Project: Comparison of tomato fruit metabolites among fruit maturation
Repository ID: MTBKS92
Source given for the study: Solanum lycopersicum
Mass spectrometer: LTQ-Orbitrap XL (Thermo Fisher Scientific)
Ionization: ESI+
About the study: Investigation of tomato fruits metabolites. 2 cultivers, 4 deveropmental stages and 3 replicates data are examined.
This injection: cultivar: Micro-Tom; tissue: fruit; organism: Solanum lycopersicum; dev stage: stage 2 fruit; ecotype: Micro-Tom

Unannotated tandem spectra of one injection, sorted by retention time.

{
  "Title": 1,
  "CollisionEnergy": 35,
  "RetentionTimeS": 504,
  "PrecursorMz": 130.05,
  "mass_to_charge": [109.92,113.05,129.70],
  "intensity": [1,1,100]
}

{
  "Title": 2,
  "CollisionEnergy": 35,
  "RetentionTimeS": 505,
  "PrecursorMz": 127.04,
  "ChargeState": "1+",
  "mass_to_charge": [126.79],
  "intensity": [100]
}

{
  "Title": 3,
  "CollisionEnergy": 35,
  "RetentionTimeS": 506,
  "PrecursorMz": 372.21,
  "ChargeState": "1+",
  "mass_to_charge": [209.96,210.93,371.98],
  "intensity": [4,1,100]
}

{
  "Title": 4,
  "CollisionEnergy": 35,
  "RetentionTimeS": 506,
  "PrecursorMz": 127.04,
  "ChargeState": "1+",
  "mass_to_charge": [116.86,126.80],
  "intensity": [1,100]
}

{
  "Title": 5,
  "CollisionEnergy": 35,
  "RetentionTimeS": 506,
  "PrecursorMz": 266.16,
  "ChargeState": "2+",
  "mass_to_charge": [248.80,257.73,265.97],
  "intensity": [1,3,100]
}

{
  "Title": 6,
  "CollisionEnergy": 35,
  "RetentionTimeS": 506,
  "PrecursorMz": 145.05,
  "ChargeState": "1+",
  "mass_to_charge": [126.68,144.77],
  "intensity": [1,100]
}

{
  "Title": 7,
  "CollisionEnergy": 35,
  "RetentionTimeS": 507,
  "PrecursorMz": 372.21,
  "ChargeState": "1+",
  "mass_to_charge": [209.87,210.86,326.86,354.89,371.93],
  "intensity": [5,1,1,1,100]
}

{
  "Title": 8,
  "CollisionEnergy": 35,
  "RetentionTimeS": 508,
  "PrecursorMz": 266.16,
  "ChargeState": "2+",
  "mass_to_charge": [257.86,265.98],
  "intensity": [3,100]
}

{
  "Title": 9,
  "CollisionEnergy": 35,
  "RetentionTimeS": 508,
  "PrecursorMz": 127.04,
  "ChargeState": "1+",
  "mass_to_charge": [76.94,84.94,126.69],
  "intensity": [1,1,100]
}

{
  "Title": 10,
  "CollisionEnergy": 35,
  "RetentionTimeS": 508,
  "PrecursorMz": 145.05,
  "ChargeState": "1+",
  "mass_to_charge": [126.78,144.70],
  "intensity": [1,100]
}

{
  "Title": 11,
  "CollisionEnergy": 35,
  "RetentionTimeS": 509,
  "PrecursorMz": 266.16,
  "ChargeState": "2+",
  "mass_to_charge": [257.79,266.01],
  "intensity": [3,100]
}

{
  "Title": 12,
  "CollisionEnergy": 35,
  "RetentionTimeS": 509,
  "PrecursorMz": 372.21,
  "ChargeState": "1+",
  "mass_to_charge": [209.85,354.95,371.93],
  "intensity": [8,1,100]
}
